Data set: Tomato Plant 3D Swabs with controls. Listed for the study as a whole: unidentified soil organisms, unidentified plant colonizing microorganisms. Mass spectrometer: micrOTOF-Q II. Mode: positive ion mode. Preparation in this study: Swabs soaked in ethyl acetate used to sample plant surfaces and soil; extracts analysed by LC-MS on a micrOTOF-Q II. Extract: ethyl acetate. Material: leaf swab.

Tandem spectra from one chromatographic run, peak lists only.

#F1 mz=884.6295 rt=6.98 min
big peaks (over 50%): 884.6234
mid-size peaks (10 to 50%): 328.1552, 374.1616, 488.2257, 600.3488, 712.4715, 713.4778, 772.4963, 824.5999, 825.6044

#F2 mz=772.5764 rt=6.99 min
big peaks (over 50%): 335.2195, 391.2800, 519.3591, 772.5737
mid-size peaks (10 to 50%): 280.0853, 336.2200, 485.2882, 576.4141, 713.5608, 769.5550

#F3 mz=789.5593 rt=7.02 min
big peaks (over 50%): 789.5505
mid-size peaks (10 to 50%): 279.0889, 297.0977, 505.2763, 617.4018, 677.4225, 729.5276, 730.5297, 786.5834
small peaks (up to 10%): 787.5906

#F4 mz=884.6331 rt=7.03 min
big peaks (over 50%): 884.6227
mid-size peaks (10 to 50%): 300.1629, 374.1592, 488.2238, 600.3502, 601.3531, 712.4763, 713.4799, 824.5997, 825.6068

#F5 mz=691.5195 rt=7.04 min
big peaks (over 50%): 691.5104
mid-size peaks (10 to 50%): 577.3676, 579.3844, 689.4941
small peaks (up to 10%): 353.1250, 465.2453, 466.2506, 467.2575, 578.3700, 580.3864

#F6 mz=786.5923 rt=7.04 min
big peaks (over 50%): 279.0874, 617.3986, 729.5258
mid-size peaks (10 to 50%): 261.0770, 297.0992, 505.2728, 674.4550, 677.4198, 730.5273, 784.5657

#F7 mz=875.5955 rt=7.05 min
big peaks (over 50%): 259.0973, 287.0937, 305.1022, 323.1130, 875.5878
mid-size peaks (10 to 50%): 245.0849, 324.1150, 815.5642, 816.5716, 873.6358

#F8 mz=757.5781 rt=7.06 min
big peaks (over 50%): 757.5704
mid-size peaks (10 to 50%): 415.0326, 423.1959, 432.2415, 515.3784, 535.3167, 645.4335, 647.4415, 648.4432, 691.5110

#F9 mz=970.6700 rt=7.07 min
big peaks (over 50%): 970.6596
mid-size peaks (10 to 50%): 308.1654, 354.1696, 372.1814, 382.1636, 418.1882, 626.3665, 910.6354, 911.6523, 912.6630

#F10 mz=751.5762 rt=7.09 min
big peaks (over 50%): 709.3791, 711.3788, 751.5702
mid-size peaks (10 to 50%): 469.3126, 693.3499, 694.3572, 695.3507, 710.3834, 712.3807
small peaks (up to 10%): 487.1791

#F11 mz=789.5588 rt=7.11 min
big peaks (over 50%): 279.0882, 789.5508
mid-size peaks (10 to 50%): 233.0833, 261.0772, 297.0993, 505.2763, 617.4028, 677.4255, 729.5284, 730.5311

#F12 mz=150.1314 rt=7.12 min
big peaks (over 50%): 135.1054, 150.1293
mid-size peaks (10 to 50%): 134.0976
small peaks (up to 10%): 136.1087

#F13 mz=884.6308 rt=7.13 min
big peaks (over 50%): 884.6219
mid-size peaks (10 to 50%): 374.1607, 488.2231, 600.3523, 712.4758, 713.4844, 772.4967, 824.6025, 825.6035
small peaks (up to 10%): 601.3519

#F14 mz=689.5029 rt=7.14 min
big peaks (over 50%): 577.3729, 689.5007
mid-size peaks (10 to 50%): 353.1227, 403.2447, 465.2471, 578.3747, 579.3787
small peaks (up to 10%): 466.2466, 467.2581, 687.5151

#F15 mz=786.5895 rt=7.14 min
big peaks (over 50%): 279.0885, 297.0998
mid-size peaks (10 to 50%): 233.0849, 251.0952, 261.0787, 505.2832, 617.4019, 677.4261, 729.5291, 786.5875

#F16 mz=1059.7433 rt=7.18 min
big peaks (over 50%): 1059.7357
mid-size peaks (10 to 50%): 285.1115, 331.1185, 359.1148, 377.1234, 827.5648, 999.7195, 1000.7163, 1056.7673, 1057.7708

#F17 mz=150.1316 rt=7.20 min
big peaks (over 50%): 150.1300
mid-size peaks (10 to 50%): 134.0980, 135.1058
small peaks (up to 10%): 120.0823, 136.1085

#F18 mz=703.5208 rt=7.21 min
big peaks (over 50%): 703.5158
mid-size peaks (10 to 50%): 479.2619, 591.3875, 592.3900
small peaks (up to 10%): 367.1401, 461.2498, 480.2680, 593.3933

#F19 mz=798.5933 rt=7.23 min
big peaks (over 50%): 798.5867
mid-size peaks (10 to 50%): 462.2112, 574.3336, 686.4611, 687.4609
small peaks (up to 10%): 150.1263, 444.1993, 500.2561, 556.3207, 575.3391

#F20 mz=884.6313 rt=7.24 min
big peaks (over 50%): 884.6252
mid-size peaks (10 to 50%): 328.1602, 329.1666, 374.1666, 600.3521, 712.4756, 772.4991, 773.5118, 824.6025, 825.6097

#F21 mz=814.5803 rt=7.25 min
big peaks (over 50%): 814.5726
small peaks (up to 10%): 150.1283, 353.1434, 419.0388, 703.5128, 727.1126, 745.5290, 750.2056, 810.5694, 811.5779

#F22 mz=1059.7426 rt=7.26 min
big peaks (over 50%): 377.1240, 1059.7334
mid-size peaks (10 to 50%): 349.1327, 359.1118, 395.1316, 715.4501, 997.7191, 999.7035, 1056.7756, 1057.7595

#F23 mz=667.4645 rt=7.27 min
big peaks (over 50%): 667.4626
mid-size peaks (10 to 50%): 664.5074, 665.4830
small peaks (up to 10%): 243.1331, 301.1717, 555.4405, 624.5292, 662.0289, 663.0656, 663.5367

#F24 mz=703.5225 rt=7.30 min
big peaks (over 50%): 703.5134
mid-size peaks (10 to 50%): 591.3848
small peaks (up to 10%): 286.1447, 322.1648, 367.1371, 461.2489, 479.2583, 480.2630, 592.3885, 593.3897

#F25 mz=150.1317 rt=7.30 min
big peaks (over 50%): 135.1054, 150.1289
mid-size peaks (10 to 50%): 134.0972
small peaks (up to 10%): 120.0821, 136.1077

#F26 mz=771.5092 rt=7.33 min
big peaks (over 50%): 703.5082
mid-size peaks (10 to 50%): 479.2589, 485.2867, 591.3890, 592.3920, 704.5128, 705.5178
small peaks (up to 10%): 480.2584, 488.3033, 600.4449

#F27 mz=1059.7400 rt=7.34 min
big peaks (over 50%): 377.1226, 1059.7262
mid-size peaks (10 to 50%): 313.1057, 331.1151, 715.4322, 887.5833, 997.7219, 999.7122, 1056.7640, 1057.7546

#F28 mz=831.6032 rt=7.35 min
big peaks (over 50%): 150.1280, 831.5938
mid-size peaks (10 to 50%): 151.1315, 589.3278, 607.3439, 719.4661, 720.4669
small peaks (up to 10%): 477.2153, 495.2191, 608.3483

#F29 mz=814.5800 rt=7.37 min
big peaks (over 50%): 150.1280
mid-size peaks (10 to 50%): 537.3920, 810.6172, 811.6125, 812.6044, 814.5779
small peaks (up to 10%): 151.1301, 307.0860, 539.3950, 809.5908

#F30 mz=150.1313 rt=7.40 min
big peaks (over 50%): 150.1293
mid-size peaks (10 to 50%): 134.0976, 135.1055
small peaks (up to 10%): 120.0824, 136.1084

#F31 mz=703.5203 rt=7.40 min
big peaks (over 50%): 591.3826
mid-size peaks (10 to 50%): 286.1431, 304.1560, 322.1652, 350.1584, 434.2874, 462.2769, 479.2547, 480.2607, 592.3849

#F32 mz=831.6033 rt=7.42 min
big peaks (over 50%): 831.5941
mid-size peaks (10 to 50%): 164.1463, 607.3444, 608.3478, 701.4562, 719.4691, 720.4663
small peaks (up to 10%): 495.2230, 589.3339, 590.3310

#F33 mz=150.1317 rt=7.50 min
big peaks (over 50%): 135.1055, 150.1289
mid-size peaks (10 to 50%): 134.0971
small peaks (up to 10%): 120.0835, 136.1073

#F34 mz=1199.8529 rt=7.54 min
big peaks (over 50%): 537.3958
mid-size peaks (10 to 50%): 538.3990, 685.4357, 686.4368
small peaks (up to 10%): 539.3973, 687.4426

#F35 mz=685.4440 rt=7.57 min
big peaks (over 50%): 685.2025

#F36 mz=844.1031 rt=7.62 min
big peaks (over 50%): 841.3477, 842.3427
mid-size peaks (10 to 50%): 150.0807, 178.1074, 251.0336, 379.6703, 416.3950, 688.0482, 829.2065, 839.8983

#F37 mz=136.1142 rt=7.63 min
big peaks (over 50%): 121.0480
mid-size peaks (10 to 50%): 120.0446, 134.0546
small peaks (up to 10%): 122.0488

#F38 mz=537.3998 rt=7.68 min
big peaks (over 50%): 535.1971
mid-size peaks (10 to 50%): 498.1607, 535.4407

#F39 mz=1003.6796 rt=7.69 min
big peaks (over 50%): 285.0158, 303.0136, 312.9995, 331.0094, 358.9868, 376.9970, 943.3335, 1001.3627
mid-size peaks (10 to 50%): 395.0019, 831.2441

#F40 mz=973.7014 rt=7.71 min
big peaks (over 50%): 350.9885, 689.1892, 801.2708, 802.2806, 861.2729, 862.2955, 913.3525, 914.3574, 970.4019, 971.3859

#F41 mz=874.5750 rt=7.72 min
big peaks (over 50%): 212.0472
mid-size peaks (10 to 50%): 213.0538, 872.3139, 872.8193
small peaks (up to 10%): 761.2484

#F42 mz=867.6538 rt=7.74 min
big peaks (over 50%): 585.1945
mid-size peaks (10 to 50%): 212.0436, 527.1742, 528.1921, 529.1368, 543.1508, 586.2032, 587.2029, 825.3333, 826.3198

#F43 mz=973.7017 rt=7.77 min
big peaks (over 50%): 689.5514, 801.7031, 913.8480, 914.8448, 970.9116, 971.9016
mid-size peaks (10 to 50%): 333.1597, 351.1774, 802.7067, 861.7286

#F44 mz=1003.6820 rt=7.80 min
big peaks (over 50%): 331.1765, 377.1929, 943.8250, 1001.8962
mid-size peaks (10 to 50%): 285.1645, 349.1915, 395.2131, 883.7793, 945.8289, 1000.8974

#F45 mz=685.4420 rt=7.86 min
big peaks (over 50%): 403.4012
mid-size peaks (10 to 50%): 150.1940, 212.1936, 217.0082, 235.2155, 345.3322, 404.4057, 463.4770, 569.6688, 588.1530

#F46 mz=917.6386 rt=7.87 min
big peaks (over 50%): 351.2455, 633.6031, 745.7662, 857.9378, 858.9407, 915.0181
mid-size peaks (10 to 50%): 287.2032, 746.7729, 805.8184, 916.0188

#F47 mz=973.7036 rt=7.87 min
big peaks (over 50%): 351.2432, 689.6818, 801.8561, 914.0261, 915.0281
mid-size peaks (10 to 50%): 305.2213, 333.2252, 577.5196, 690.6906, 972.0988

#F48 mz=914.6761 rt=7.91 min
big peaks (over 50%): 351.2398, 745.7687, 857.9351
mid-size peaks (10 to 50%): 287.2028, 305.2200, 333.2237, 633.6014, 805.8052, 858.9382, 912.9934

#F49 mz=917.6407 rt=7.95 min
big peaks (over 50%): 351.2439, 745.7667, 857.9324, 858.9387
mid-size peaks (10 to 50%): 287.2020, 333.2235, 633.5971, 690.6790, 746.7678, 915.0151

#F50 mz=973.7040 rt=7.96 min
big peaks (over 50%): 351.2420, 689.6819, 801.8517, 914.0220, 915.0238
mid-size peaks (10 to 50%): 287.2046, 305.2203, 333.2268, 577.5189, 972.0967

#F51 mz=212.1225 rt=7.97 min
big peaks (over 50%): 119.1052, 195.1638
mid-size peaks (10 to 50%): 120.1125
small peaks (up to 10%): 196.1790

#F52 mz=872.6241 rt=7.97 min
big peaks (over 50%): 212.2004
mid-size peaks (10 to 50%): 214.2251, 227.0426, 363.0709, 719.5992, 803.8854, 833.1095, 868.9688, 869.9670, 870.9583

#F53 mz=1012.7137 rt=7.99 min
big peaks (over 50%): 406.3437, 616.5293, 670.6811, 728.7060, 840.8741, 841.8788, 842.8893, 953.0491, 954.0561, 955.0582

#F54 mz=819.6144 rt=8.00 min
big peaks (over 50%): 150.1853, 392.4281, 438.4618, 550.6190, 662.7840
mid-size peaks (10 to 50%): 280.2607, 326.2858, 504.5966, 707.7593, 817.9013

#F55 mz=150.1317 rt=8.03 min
big peaks (over 50%): 135.1563
mid-size peaks (10 to 50%): 134.1478, 136.1594
small peaks (up to 10%): 120.1255

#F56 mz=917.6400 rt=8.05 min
big peaks (over 50%): 333.2259, 351.2438, 633.6008, 745.7682, 857.9357, 858.9400
mid-size peaks (10 to 50%): 287.2014, 305.2175, 805.8145, 915.0093

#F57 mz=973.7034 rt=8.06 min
big peaks (over 50%): 351.2407, 801.8569, 914.0219, 915.0301
mid-size peaks (10 to 50%): 305.2216, 577.5121, 689.6854, 802.8536, 861.8988, 972.0952

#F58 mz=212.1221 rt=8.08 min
big peaks (over 50%): 119.1061, 195.1674
mid-size peaks (10 to 50%): 196.1715
small peaks (up to 10%): 120.1145

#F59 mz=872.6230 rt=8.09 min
big peaks (over 50%): 212.2004
mid-size peaks (10 to 50%): 150.1804, 421.0435, 520.6151, 757.8051, 788.9379, 831.8770, 868.9727, 869.9641, 870.9426

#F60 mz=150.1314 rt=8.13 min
big peaks (over 50%): 135.1558
mid-size peaks (10 to 50%): 134.1468
small peaks (up to 10%): 136.1585

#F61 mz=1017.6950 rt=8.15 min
big peaks (over 50%): 303.2397, 349.2593, 1015.1078, 1016.1117
mid-size peaks (10 to 50%): 285.2213, 331.2429, 367.2778, 842.8904, 958.0358, 959.0306

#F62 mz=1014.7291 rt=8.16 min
big peaks (over 50%): 285.2206, 331.2398, 342.2997, 349.2595, 782.8533, 955.0612, 956.0571, 1013.0839
mid-size peaks (10 to 50%): 953.0458, 958.0248

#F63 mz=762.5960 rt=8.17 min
big peaks (over 50%): 494.5281, 538.5379, 650.7096
mid-size peaks (10 to 50%): 306.2469, 362.3387, 604.6793, 606.6995, 651.7143, 759.8702, 760.3641

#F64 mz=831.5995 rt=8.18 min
big peaks (over 50%): 607.5731, 719.7410, 720.7433
mid-size peaks (10 to 50%): 421.3037, 477.3991, 495.4141, 533.4670, 589.5701, 608.5789, 685.7016

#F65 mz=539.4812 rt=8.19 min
big peaks (over 50%): 537.6030
mid-size peaks (10 to 50%): 201.0343, 536.8392

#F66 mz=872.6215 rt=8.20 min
big peaks (over 50%): 212.1998, 431.0658
mid-size peaks (10 to 50%): 363.0533, 501.4954, 602.7781, 868.9479, 869.9654, 871.0010

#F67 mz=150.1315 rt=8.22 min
big peaks (over 50%): 135.1569
mid-size peaks (10 to 50%): 134.1489, 136.1602

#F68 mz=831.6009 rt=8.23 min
big peaks (over 50%): 719.7447
mid-size peaks (10 to 50%): 477.3941, 495.4066, 607.5723, 608.5826, 663.6501, 720.7469, 721.7474
small peaks (up to 10%): 533.4658, 589.5587

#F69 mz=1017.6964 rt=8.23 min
big peaks (over 50%): 303.2381, 349.2630, 1015.1047, 1016.1072
mid-size peaks (10 to 50%): 285.2198, 321.2555, 331.2455, 350.2681, 367.2802, 958.0273

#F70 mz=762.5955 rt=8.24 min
big peaks (over 50%): 306.2523, 362.3305, 426.3711, 538.5389, 650.7076
mid-size peaks (10 to 50%): 260.2310, 262.2461, 352.2715, 539.5464, 651.7230

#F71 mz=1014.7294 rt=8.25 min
big peaks (over 50%): 349.2629
mid-size peaks (10 to 50%): 303.2395, 367.2803, 406.3380, 670.6758, 671.6888, 782.8499, 955.0542, 958.0258, 1013.0972

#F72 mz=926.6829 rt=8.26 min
big peaks (over 50%): 532.4911, 643.6764, 644.6604, 702.6937, 756.8237, 814.8583, 868.9855
mid-size peaks (10 to 50%): 572.5036, 708.2560, 815.8593

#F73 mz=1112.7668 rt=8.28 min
big peaks (over 50%): 334.3075, 352.3225, 370.3412, 380.3336, 398.3484, 444.3732, 940.9675, 1053.1396, 1054.1433
mid-size peaks (10 to 50%): 880.9237

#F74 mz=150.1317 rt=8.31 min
big peaks (over 50%): 135.1559
mid-size peaks (10 to 50%): 134.1476, 136.1590
small peaks (up to 10%): 120.1247

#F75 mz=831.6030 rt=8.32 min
big peaks (over 50%): 719.7368
mid-size peaks (10 to 50%): 495.4043, 607.5709, 608.5740, 663.6476, 720.7411, 721.7502
small peaks (up to 10%): 496.4059, 533.4728, 589.5602

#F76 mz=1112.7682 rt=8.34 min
big peaks (over 50%): 352.3232, 398.3422, 444.3712, 1054.1289
mid-size peaks (10 to 50%): 334.3133, 335.2969, 370.3377, 380.3251, 940.9440, 1053.1257

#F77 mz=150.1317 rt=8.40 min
big peaks (over 50%): 135.1555
mid-size peaks (10 to 50%): 134.1474, 136.1576
small peaks (up to 10%): 120.1270

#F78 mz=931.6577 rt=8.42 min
big peaks (over 50%): 259.1944, 305.2173, 323.2327, 759.7843, 871.9512, 872.9515, 929.0300, 930.0260
mid-size peaks (10 to 50%): 647.6163, 756.8130

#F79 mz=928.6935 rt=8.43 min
big peaks (over 50%): 259.1937, 305.2168, 323.2363, 644.6487, 756.8229, 759.7875, 868.9808, 871.9506, 927.0164
mid-size peaks (10 to 50%): 869.9954

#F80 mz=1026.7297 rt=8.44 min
big peaks (over 50%): 326.2917, 354.3028, 400.3230, 418.3400, 682.6788, 794.8430, 795.8514, 967.0591
mid-size peaks (10 to 50%): 570.5197, 854.8843

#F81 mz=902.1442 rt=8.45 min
big peaks (over 50%): 831.8926, 832.9105
mid-size peaks (10 to 50%): 431.0621, 833.9033, 834.9224, 853.1507, 898.9829, 899.9875
small peaks (up to 10%): 746.8455, 900.3536

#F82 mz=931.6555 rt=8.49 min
big peaks (over 50%): 259.1452, 305.1598, 323.1746, 871.7872, 872.7934, 928.8567, 929.8583
mid-size peaks (10 to 50%): 287.1468, 324.1754, 759.6446

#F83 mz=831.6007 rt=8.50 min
big peaks (over 50%): 719.6077
mid-size peaks (10 to 50%): 495.3121, 533.3718, 551.3865, 589.4454, 607.4550, 608.4567, 663.5226, 720.6086, 721.6171

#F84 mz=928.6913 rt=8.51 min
big peaks (over 50%): 305.1609, 323.1763, 871.7877
mid-size peaks (10 to 50%): 259.1476, 644.5281, 699.6026, 756.6766, 759.6419, 868.8182, 926.8425

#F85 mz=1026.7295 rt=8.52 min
big peaks (over 50%): 308.2246, 326.2352, 372.2515, 400.2468, 418.2615, 682.5568, 794.6989, 854.7319, 966.8758, 967.8882

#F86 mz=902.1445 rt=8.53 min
big peaks (over 50%): 831.7392
mid-size peaks (10 to 50%): 524.2886, 530.1143, 750.7786, 832.7469, 833.7629, 834.7531, 898.8625, 899.4910, 899.8492

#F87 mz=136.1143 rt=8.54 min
big peaks (over 50%): 121.1131
mid-size peaks (10 to 50%): 134.1210

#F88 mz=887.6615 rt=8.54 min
big peaks (over 50%): 551.3829, 663.5309, 775.6763
mid-size peaks (10 to 50%): 533.3719, 534.3652, 646.5169, 664.5261, 665.5471, 776.6849, 885.8210

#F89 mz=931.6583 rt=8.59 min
big peaks (over 50%): 305.1030, 323.1115, 871.6229
mid-size peaks (10 to 50%): 259.0979, 277.1081, 287.0924, 699.4741, 872.6249, 928.6793, 929.6819

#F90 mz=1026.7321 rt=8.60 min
big peaks (over 50%): 1026.7183
mid-size peaks (10 to 50%): 326.1734, 354.1696, 418.1884, 570.2969, 682.4269, 794.5494, 854.5629, 966.6907, 967.7048

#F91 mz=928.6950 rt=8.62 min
big peaks (over 50%): 259.0985, 277.1049, 305.1072, 323.1113, 587.3495, 644.4095, 699.4853, 868.6553, 871.6243, 928.6819

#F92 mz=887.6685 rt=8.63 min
big peaks (over 50%): 663.3989, 775.5245, 776.5333
mid-size peaks (10 to 50%): 200.9511, 226.9507, 439.1661, 533.2758, 551.2786, 645.3948, 664.4047

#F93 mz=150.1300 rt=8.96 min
big peaks (over 50%): 150.1295
mid-size peaks (10 to 50%): 135.1056
small peaks (up to 10%): 122.0978, 134.0952, 134.9343, 136.1053

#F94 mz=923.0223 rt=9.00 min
big peaks (over 50%): 319.9276, 453.9357, 677.9800, 678.9626, 789.9997
mid-size peaks (10 to 50%): 320.9431, 341.9265, 565.9645, 753.1555, 790.9815

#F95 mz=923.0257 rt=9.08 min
big peaks (over 50%): 565.9636, 677.9689, 789.9865, 923.0151
mid-size peaks (10 to 50%): 319.9429, 321.9262, 433.9516, 451.9496, 453.9594, 769.9631

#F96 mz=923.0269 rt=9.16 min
big peaks (over 50%): 453.9515, 545.9515, 565.9590, 677.9780, 789.9886
mid-size peaks (10 to 50%): 319.9328, 321.9202, 433.9519, 675.6897, 747.1507

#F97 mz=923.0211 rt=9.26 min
big peaks (over 50%): 321.9333, 677.9852, 789.9855, 790.9879, 923.0175
mid-size peaks (10 to 50%): 151.9804, 453.9597, 565.9694, 675.9725, 678.9742

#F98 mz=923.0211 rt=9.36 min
big peaks (over 50%): 677.9766, 789.9828, 923.0166
mid-size peaks (10 to 50%): 321.9269, 337.9378, 413.9242, 453.9441, 563.9906, 565.9498, 754.3453

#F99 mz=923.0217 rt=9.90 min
big peaks (over 50%): 321.9271, 677.9820, 789.9794
mid-size peaks (10 to 50%): 299.9522, 319.9335, 341.9357, 451.9557, 563.9594, 659.4578, 790.9728

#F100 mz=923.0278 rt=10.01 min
big peaks (over 50%): 677.9778, 789.9937
mid-size peaks (10 to 50%): 319.9309, 321.9327, 339.9395, 453.9474, 552.3229, 563.9606, 657.9904, 791.0042
